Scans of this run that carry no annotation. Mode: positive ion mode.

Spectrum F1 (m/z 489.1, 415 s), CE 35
mz,intensity
418.6,4
401.0,100

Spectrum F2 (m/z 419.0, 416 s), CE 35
mz,intensity
418.7,4
403.0,39
402.1,1
401.1,100
387.1,5
384.0,2
349.1,2
347.9,7
331.0,13
330.0,28
329.1,18
328.1,6
327.0,3
210.4,1

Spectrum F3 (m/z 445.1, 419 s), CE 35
mz,intensity
429.1,100
357.6,1
341.1,22
297.1,2

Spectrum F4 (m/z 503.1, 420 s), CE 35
mz,intensity
415.1,27
358.6,1
341.2,12
340.6,2
298.5,7
281.1,100
265.2,3
249.0,2
238.8,2
221.1,7

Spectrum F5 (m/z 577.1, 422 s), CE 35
mz,intensity
558.3,5
549.3,5
489.0,19
469.7,4
416.3,5
415.1,58
401.2,10
355.1,100
341.0,7
298.6,7
281.2,66
266.8,16
238.9,4
221.0,42

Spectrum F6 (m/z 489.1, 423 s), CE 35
mz,intensity
417.8,1
401.1,100

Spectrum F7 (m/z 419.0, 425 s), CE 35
mz,intensity
418.8,2
403.1,39
402.4,4
401.1,100
400.5,18
390.1,2
387.1,2
347.8,3
347.0,2
331.0,11
330.0,39
329.0,22
328.0,5
135.1,2

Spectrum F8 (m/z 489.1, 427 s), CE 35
mz,intensity
470.5,2
418.2,2
401.1,100
399.5,1

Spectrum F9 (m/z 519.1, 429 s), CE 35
mz,intensity
503.1,55
501.2,14
482.6,2
480.9,3
468.9,2
463.3,2
424.8,3
415.2,2
386.3,3
362.8,3
341.1,4
317.6,2
298.7,11
281.2,100

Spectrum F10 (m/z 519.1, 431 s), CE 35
mz,intensity
510.5,4
503.2,22
502.6,23
500.7,31
482.7,10
475.1,6
464.2,3
415.2,7
340.0,3
299.0,4
298.3,7
281.1,100
265.2,3
221.2,5

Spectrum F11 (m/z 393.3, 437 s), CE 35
mz,intensity
393.0,15
376.1,34
375.0,100
358.2,7
356.7,10
355.2,8
348.7,24
347.1,24
338.8,7
335.4,10
333.3,8
323.3,15
297.2,7
281.3,30

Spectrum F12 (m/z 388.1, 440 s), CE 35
mz,intensity
388.1,9
370.1,62
369.3,31
351.9,7
328.4,7
314.0,7
298.2,7
275.2,10
226.1,84
225.5,16
208.1,100
203.1,30
196.1,9
185.0,7

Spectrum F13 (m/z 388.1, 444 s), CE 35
mz,intensity
388.3,8
371.1,21
370.1,72
369.2,34
347.0,6
344.3,10
341.8,6
298.4,7
250.9,7
244.2,8
227.2,8
226.1,100
208.1,69
203.2,22

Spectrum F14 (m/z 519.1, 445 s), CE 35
mz,intensity
503.9,5
503.1,80
502.0,19
501.0,63
500.3,13
499.1,8
482.9,15
480.9,14
460.5,6
446.4,5
428.9,5
415.2,6
281.1,100
196.4,4

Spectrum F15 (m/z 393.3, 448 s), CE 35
mz,intensity
393.0,13
375.8,9
375.0,100
373.1,15
365.1,8
357.1,5
349.4,8
347.1,11
335.1,10
322.6,4
281.2,27
265.4,4
259.3,5
134.0,5

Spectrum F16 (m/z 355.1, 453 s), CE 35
mz,intensity
339.1,4
337.0,2
285.1,14
284.5,2
269.0,2
267.0,100

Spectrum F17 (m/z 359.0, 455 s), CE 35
mz,intensity
358.7,7
343.0,3
342.0,2
341.1,100
327.1,11
288.0,4
287.2,2
286.1,3
271.1,10
270.1,33
269.1,18
267.9,5
267.2,2
265.0,3

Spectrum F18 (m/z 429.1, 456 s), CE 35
mz,intensity
410.9,4
358.8,10
357.8,4
341.1,100
335.0,5
325.2,1
319.0,4
209.0,1

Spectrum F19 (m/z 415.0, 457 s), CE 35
mz,intensity
399.2,5
396.9,6
344.6,13
327.0,100
321.0,2
300.9,3

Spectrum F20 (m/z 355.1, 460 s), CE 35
mz,intensity
339.0,5
284.9,17
269.0,2
267.0,100

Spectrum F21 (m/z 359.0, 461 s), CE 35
mz,intensity
359.0,4
343.1,6
342.1,5
341.0,100
327.1,11
315.2,2
288.9,2
287.8,4
286.9,4
271.0,14
270.0,30
269.1,23
268.0,9
265.0,3

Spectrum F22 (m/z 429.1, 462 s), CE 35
mz,intensity
411.0,2
358.8,9
357.9,5
352.8,1
341.1,100
335.0,4
318.9,6
314.8,1
208.9,1

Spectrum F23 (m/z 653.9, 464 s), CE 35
mz,intensity
637.0,41
636.0,86
635.3,34
630.1,15
560.2,28
559.1,85
556.9,15
539.9,100
539.1,57
518.1,18
517.3,15
431.0,19
415.1,27
355.3,18

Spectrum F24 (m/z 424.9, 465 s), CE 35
mz,intensity
424.8,4
408.2,4
407.5,4
406.7,25
405.4,3
387.9,2
383.8,2
331.1,28
330.2,5
312.1,5
311.1,9
309.9,3
257.2,2
159.0,100

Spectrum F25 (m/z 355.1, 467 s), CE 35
mz,intensity
339.2,5
284.8,17
269.1,2
267.0,100

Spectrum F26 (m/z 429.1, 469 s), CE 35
mz,intensity
411.0,4
358.7,10
357.7,3
341.0,100
335.0,5
325.2,1
319.0,4

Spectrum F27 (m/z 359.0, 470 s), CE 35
mz,intensity
359.0,5
342.9,5
342.1,3
341.1,100
327.2,8
289.0,2
288.1,5
287.2,2
286.4,3
271.0,12
270.0,34
269.1,28
268.1,6
264.9,3

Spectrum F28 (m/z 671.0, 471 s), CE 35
mz,intensity
653.9,22
653.2,13
652.4,9
650.3,9
628.6,6
598.7,7
598.0,7
577.3,12
576.6,34
556.8,100
545.2,12
539.9,65
535.0,11
397.0,7

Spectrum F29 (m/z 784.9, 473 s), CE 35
mz,intensity
766.9,65
766.1,52
752.6,57
740.6,44
726.9,46
716.9,85
690.8,46
689.9,54
671.0,100
670.2,73
658.2,62
649.1,46
619.0,37
465.2,36

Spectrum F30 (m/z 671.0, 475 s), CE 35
mz,intensity
654.7,10
653.9,15
653.1,49
652.2,20
609.0,10
577.0,31
576.1,23
556.9,100
555.9,27
555.0,8
539.8,67
535.0,24
534.3,11
414.7,13

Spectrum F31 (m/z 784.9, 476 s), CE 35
mz,intensity
767.6,64
766.7,51
766.1,54
733.7,11
733.0,47
724.9,14
708.7,34
691.2,100
690.4,62
670.9,60
669.9,65
649.2,14
642.9,17
627.0,12

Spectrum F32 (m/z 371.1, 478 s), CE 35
mz,intensity
355.1,100
352.9,4
283.2,3
282.1,3
281.1,2
277.0,2
267.0,1
259.0,3
240.9,1
147.0,2
128.9,3

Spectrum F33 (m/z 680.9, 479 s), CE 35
mz,intensity
663.8,5
663.0,7
662.3,10
604.7,2
603.0,2
587.0,100
586.4,11
585.3,2
567.1,7
566.4,6
545.1,2
511.2,2
493.0,11
431.0,6

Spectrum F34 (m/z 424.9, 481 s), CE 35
mz,intensity
424.7,3
408.0,4
407.0,25
406.1,12
396.9,3
384.0,2
381.2,3
351.0,2
348.6,3
331.1,19
330.3,4
311.1,8
310.1,3
159.0,100

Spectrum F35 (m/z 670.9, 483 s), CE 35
mz,intensity
653.7,26
652.9,87
651.8,13
650.5,12
577.2,37
576.0,8
575.3,25
574.5,12
573.7,16
557.1,77
556.1,100
540.2,54
539.4,44
336.9,8

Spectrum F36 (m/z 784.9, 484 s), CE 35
mz,intensity
767.9,16
767.0,52
764.6,32
748.6,26
724.3,20
697.2,21
690.8,100
688.9,25
671.1,92
670.1,71
651.7,16
535.1,36
419.3,30
401.2,25

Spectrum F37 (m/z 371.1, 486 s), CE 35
mz,intensity
355.0,100
352.9,6
283.1,3
282.2,3
281.2,1
276.8,2
259.0,3
240.8,2
147.1,2
129.0,3

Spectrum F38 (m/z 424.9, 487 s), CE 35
mz,intensity
425.3,3
424.6,3
408.1,6
407.2,18
406.3,11
348.9,4
347.6,2
331.1,26
330.2,6
329.1,3
310.9,4
310.1,4
308.3,2
158.9,100

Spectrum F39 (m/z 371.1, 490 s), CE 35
mz,intensity
355.1,100
352.9,5
283.1,2
282.1,3
281.1,2
277.1,3
258.8,3
146.9,2
129.0,3

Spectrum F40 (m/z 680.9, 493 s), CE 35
mz,intensity
663.0,12
662.1,8
660.0,3
587.1,100
586.4,23
585.1,2
583.0,4
567.0,10
565.9,12
561.1,2
545.2,3
544.4,5
492.9,13
399.1,4

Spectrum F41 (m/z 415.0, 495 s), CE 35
mz,intensity
399.2,5
396.9,3
344.9,11
344.3,3
327.0,100
320.9,2
301.1,2

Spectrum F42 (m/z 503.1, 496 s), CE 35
mz,intensity
486.1,2
485.0,9
426.6,1
415.1,24
409.0,5
389.0,4
358.1,2
341.2,10
327.1,1
298.7,9
281.1,100
265.0,4
221.0,11

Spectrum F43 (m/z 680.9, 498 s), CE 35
mz,intensity
662.9,16
662.2,5
660.1,4
654.9,2
604.7,3
587.0,100
586.3,23
584.9,3
567.2,9
566.1,3
544.7,2
493.1,4
431.0,4
337.0,3

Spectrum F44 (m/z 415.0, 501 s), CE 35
mz,intensity
399.2,4
397.1,3
396.3,1
344.8,10
343.9,1
327.1,100
321.0,2
301.0,1

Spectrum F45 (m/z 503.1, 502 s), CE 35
mz,intensity
485.6,1
484.9,7
415.2,27
409.1,4
389.0,6
341.1,11
298.6,8
281.0,100
265.1,4
249.0,1
221.1,7

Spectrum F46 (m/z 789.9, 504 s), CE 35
mz,intensity
772.1,88
771.1,48
754.6,46
723.6,58
713.3,37
695.6,27
675.9,100
674.9,76
673.9,51
657.7,46
631.1,44
611.4,43
599.9,27
561.6,25

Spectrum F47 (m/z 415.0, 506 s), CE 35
mz,intensity
399.1,4
396.9,3
344.7,15
327.0,100
321.1,1

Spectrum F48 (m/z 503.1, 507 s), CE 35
mz,intensity
485.0,8
415.1,32
409.0,3
408.3,2
389.0,4
358.6,2
341.1,10
327.1,2
298.9,3
298.3,4
281.1,100
265.1,5
249.1,1
221.1,8

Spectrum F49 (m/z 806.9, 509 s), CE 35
mz,intensity
789.7,80
788.7,74
788.0,50
772.2,56
769.7,43
762.2,68
761.3,63
732.6,91
713.9,55
712.6,100
710.8,66
693.3,85
692.6,81
333.1,71

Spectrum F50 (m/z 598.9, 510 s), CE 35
mz,intensity
581.8,30
580.9,100
579.9,48
505.1,38
504.1,26
503.1,14
502.2,8
485.1,86
483.7,49
473.0,7
469.1,7
466.8,21
463.0,23
372.8,7

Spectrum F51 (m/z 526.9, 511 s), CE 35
mz,intensity
527.0,1
508.9,14
507.7,4
433.0,100
432.3,11
413.0,10
412.0,2
391.1,1
377.4,2
339.0,3

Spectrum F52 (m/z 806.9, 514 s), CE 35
mz,intensity
798.5,30
790.3,44
789.4,64
788.5,73
787.3,22
777.1,22
759.1,26
758.4,23
714.8,41
712.9,36
695.0,43
693.1,100
692.1,68
581.3,42

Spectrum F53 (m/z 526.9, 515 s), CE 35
mz,intensity
509.9,1
509.0,15
508.1,6
454.2,1
450.3,1
448.7,3
433.0,100
432.3,14
431.2,3
413.2,8
412.6,3
411.9,2
390.4,4
339.0,3

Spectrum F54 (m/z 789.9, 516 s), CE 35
mz,intensity
789.6,27
771.2,91
760.2,29
748.7,18
748.1,60
685.7,19
675.8,75
674.9,100
631.5,31
600.8,54
557.7,21
482.5,41
452.2,22
318.9,32

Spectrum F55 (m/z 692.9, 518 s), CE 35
mz,intensity
693.1,8
675.8,100
675.1,47
674.2,11
657.3,7
648.7,7
620.6,5
599.1,6
578.9,29
577.9,20
561.9,13
556.8,7
386.9,4
291.3,4

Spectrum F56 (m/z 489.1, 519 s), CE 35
mz,intensity
488.9,1
479.2,2
472.3,1
470.8,15
463.2,1
418.6,2
416.9,1
401.1,100
395.0,14
391.9,1
375.2,5
353.3,1
303.1,1
293.3,1

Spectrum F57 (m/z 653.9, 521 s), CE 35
mz,intensity
654.0,20
636.9,54
635.9,98
635.0,43
560.0,31
559.2,49
539.9,39
539.2,100
522.1,16
520.4,18
517.3,15
415.0,19
356.1,19
355.4,15

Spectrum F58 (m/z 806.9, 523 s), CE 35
mz,intensity
790.0,12
789.1,100
788.4,42
747.7,7
713.0,30
707.0,7
693.1,17
692.3,51
675.9,10
674.6,7
651.1,19
598.8,24
579.5,13
291.2,6

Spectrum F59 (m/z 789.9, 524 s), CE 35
mz,intensity
772.0,63
771.1,21
765.2,22
759.1,20
753.4,13
727.6,16
695.5,40
693.8,29
675.9,79
675.1,100
657.8,12
632.6,14
626.0,12
387.0,13

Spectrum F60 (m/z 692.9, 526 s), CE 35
mz,intensity
692.8,9
675.6,100
674.9,22
674.3,12
658.5,11
599.2,17
598.1,7
579.0,30
578.0,7
561.9,7
560.8,10
557.1,5
311.8,4
291.2,7

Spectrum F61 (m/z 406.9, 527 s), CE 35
mz,intensity
406.8,39
398.0,5
389.9,5
389.0,85
388.3,40
333.9,5
323.1,5
315.0,7
313.1,50
312.1,64
311.3,10
293.1,100
292.0,9
141.0,5

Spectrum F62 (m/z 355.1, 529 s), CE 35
mz,intensity
339.1,4
337.0,1
285.0,17
268.9,2
267.0,100

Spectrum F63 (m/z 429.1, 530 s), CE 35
mz,intensity
410.9,2
358.8,8
358.0,4
356.9,1
341.1,100
335.1,6
333.1,2
319.0,5
315.1,13
293.2,30
209.0,2

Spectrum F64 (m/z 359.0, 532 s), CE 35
mz,intensity
358.8,8
343.0,6
341.9,3
341.0,100
327.0,11
287.8,5
287.0,6
271.1,8
270.1,29
269.2,20
268.2,6
267.4,3
264.9,4
245.0,2

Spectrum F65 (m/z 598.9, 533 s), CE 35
mz,intensity
598.7,8
590.0,6
582.1,13
581.0,100
580.1,58
530.3,6
522.0,7
505.2,45
504.3,13
503.0,9
484.9,64
483.8,68
466.9,8
332.9,5

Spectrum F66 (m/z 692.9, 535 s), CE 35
mz,intensity
677.6,5
675.8,100
674.9,23
674.0,10
666.8,10
658.6,7
598.9,25
596.6,4
585.2,5
579.0,46
578.0,25
562.4,6
556.6,6
450.3,6

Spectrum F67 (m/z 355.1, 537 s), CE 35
mz,intensity
339.2,5
285.0,19
269.0,2
267.0,100

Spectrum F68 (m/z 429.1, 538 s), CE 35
mz,intensity
410.9,3
358.6,10
357.7,4
341.1,100
335.1,6
333.1,1
319.1,5
315.0,9
293.1,31
208.9,1

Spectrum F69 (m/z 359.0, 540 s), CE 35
mz,intensity
358.9,4
342.9,4
342.1,3
341.1,100
327.1,11
287.9,7
287.1,6
286.2,2
271.1,12
270.0,31
269.0,25
268.1,8
267.0,4
265.1,5

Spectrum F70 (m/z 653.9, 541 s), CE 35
mz,intensity
636.9,52
636.0,76
635.4,43
634.1,16
560.1,33
559.0,32
540.0,100
539.1,59
522.8,25
520.9,16
465.1,24
445.4,16
355.9,15
209.0,18

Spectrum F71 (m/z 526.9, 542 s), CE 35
mz,intensity
509.1,15
508.1,5
507.4,2
484.9,3
483.2,1
454.0,2
453.0,1
449.2,2
432.9,100
430.8,1
413.0,11
412.4,3
391.1,1
339.1,2

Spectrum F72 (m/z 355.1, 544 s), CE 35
mz,intensity
339.0,5
337.1,1
284.9,18
269.1,1
267.0,100

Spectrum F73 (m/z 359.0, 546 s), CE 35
mz,intensity
358.9,5
342.9,4
342.2,3
341.0,100
327.1,12
288.1,5
287.1,5
286.2,2
271.0,12
270.1,30
269.1,20
268.1,5
265.0,5
245.2,3

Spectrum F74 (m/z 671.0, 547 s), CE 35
mz,intensity
655.2,12
654.0,12
653.1,42
652.0,21
643.5,14
593.9,12
578.9,10
577.2,50
558.3,13
557.3,100
556.3,70
539.9,40
539.3,15
535.1,15

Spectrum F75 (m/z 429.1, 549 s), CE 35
mz,intensity
410.8,2
358.6,11
357.4,2
341.0,100
335.0,6
333.1,1
319.0,5
315.0,10
293.0,29
209.0,2

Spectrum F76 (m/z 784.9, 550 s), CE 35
mz,intensity
767.0,38
766.0,84
691.1,32
689.9,38
687.6,20
679.7,26
673.7,25
672.7,13
670.9,100
670.0,67
655.4,19
654.1,48
653.0,26
512.1,19

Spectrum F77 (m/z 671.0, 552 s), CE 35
mz,intensity
653.1,18
652.5,50
634.5,10
578.3,10
577.1,58
576.4,23
575.3,16
557.0,97
556.0,68
541.9,28
539.7,100
535.2,44
534.0,21
387.0,11

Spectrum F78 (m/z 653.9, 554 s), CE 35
mz,intensity
637.0,76
636.0,100
635.0,67
618.6,11
615.4,14
612.0,14
559.0,19
557.3,21
539.8,96
538.9,66
520.8,14
415.3,18
356.7,16
355.2,22

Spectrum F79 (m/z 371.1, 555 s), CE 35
mz,intensity
355.2,100
353.1,6
283.1,3
282.1,3
281.1,2
276.9,1
267.0,1
259.2,2
147.0,3
129.0,2

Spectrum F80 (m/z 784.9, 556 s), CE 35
mz,intensity
768.1,20
766.9,100
766.2,47
725.2,16
708.4,16
692.7,10
690.9,53
690.1,15
671.0,70
669.7,74
648.7,42
637.1,9
562.1,8
265.3,14

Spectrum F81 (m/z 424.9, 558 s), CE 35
mz,intensity
424.7,4
408.0,4
407.0,37
406.0,13
403.9,2
381.1,3
351.9,3
331.0,22
330.4,9
316.3,3
311.1,7
310.0,6
289.2,2
159.0,100

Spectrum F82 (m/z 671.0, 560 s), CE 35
mz,intensity
653.7,36
652.9,69
652.2,21
628.9,7
577.0,21
576.4,19
557.0,100
555.8,26
543.4,6
540.0,80
535.1,18
522.8,7
431.4,12
268.1,11

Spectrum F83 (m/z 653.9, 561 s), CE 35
mz,intensity
636.2,69
635.2,39
559.9,16
558.9,26
556.7,24
539.8,100
539.0,53
522.6,18
521.8,26
430.1,14
415.9,10
357.3,10
341.2,15
192.2,9

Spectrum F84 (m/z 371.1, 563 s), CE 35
mz,intensity
355.2,100
353.9,1
353.0,5
352.4,1
283.1,3
282.0,3
281.1,1
277.0,2
267.1,1
259.1,3
240.7,1
147.3,2
146.7,2
129.0,3

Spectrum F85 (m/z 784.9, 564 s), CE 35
mz,intensity
767.0,43
766.1,100
738.9,28
707.9,21
691.5,71
690.9,75
690.1,25
671.1,54
669.9,41
652.7,37
649.2,20
593.9,24
555.2,18
451.2,19

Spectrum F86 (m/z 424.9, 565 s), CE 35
mz,intensity
425.0,4
406.9,38
405.8,11
384.1,2
380.6,2
379.4,3
348.9,5
331.1,27
330.0,6
311.1,16
310.2,2
290.8,2
188.8,2
159.0,100

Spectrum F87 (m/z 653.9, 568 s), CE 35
mz,intensity
636.7,37
635.7,100
634.9,22
612.1,8
561.2,13
559.1,27
549.2,10
540.1,74
539.1,23
522.8,26
521.7,14
517.6,15
431.1,10
357.1,8

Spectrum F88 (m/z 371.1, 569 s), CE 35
mz,intensity
355.1,100
352.9,9
283.2,4
282.2,5
281.0,2
276.9,1
258.9,3
147.0,3
129.1,3

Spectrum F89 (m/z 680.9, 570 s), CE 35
mz,intensity
671.5,2
663.5,4
662.7,7
662.0,3
660.0,4
587.0,100
585.2,3
566.9,12
566.2,4
545.0,6
544.3,2
500.6,2
492.9,7
430.7,2

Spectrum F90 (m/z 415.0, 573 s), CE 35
mz,intensity
399.1,5
396.8,5
344.9,11
344.1,3
327.1,100
321.0,2
300.8,1

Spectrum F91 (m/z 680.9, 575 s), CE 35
mz,intensity
662.8,8
659.8,3
639.1,4
605.1,2
603.2,2
587.1,100
586.3,11
585.0,2
567.1,9
565.9,5
553.3,2
544.8,6
492.9,4
337.2,2

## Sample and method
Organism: Homo sapiens
Mass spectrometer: Thermo LTQ XL
Treatment: exercise on treadmill
Fraction: gel slice I
Material: sweat
Method: gel loaded with 2ug_Protein
Sample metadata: chromatography: Reversed phase; Easy-Spray PepMap 50µm x 150µm, 100Å, 2µm
Study: The in-gel proteomic characterization of exercise-induced sweat - (part III)
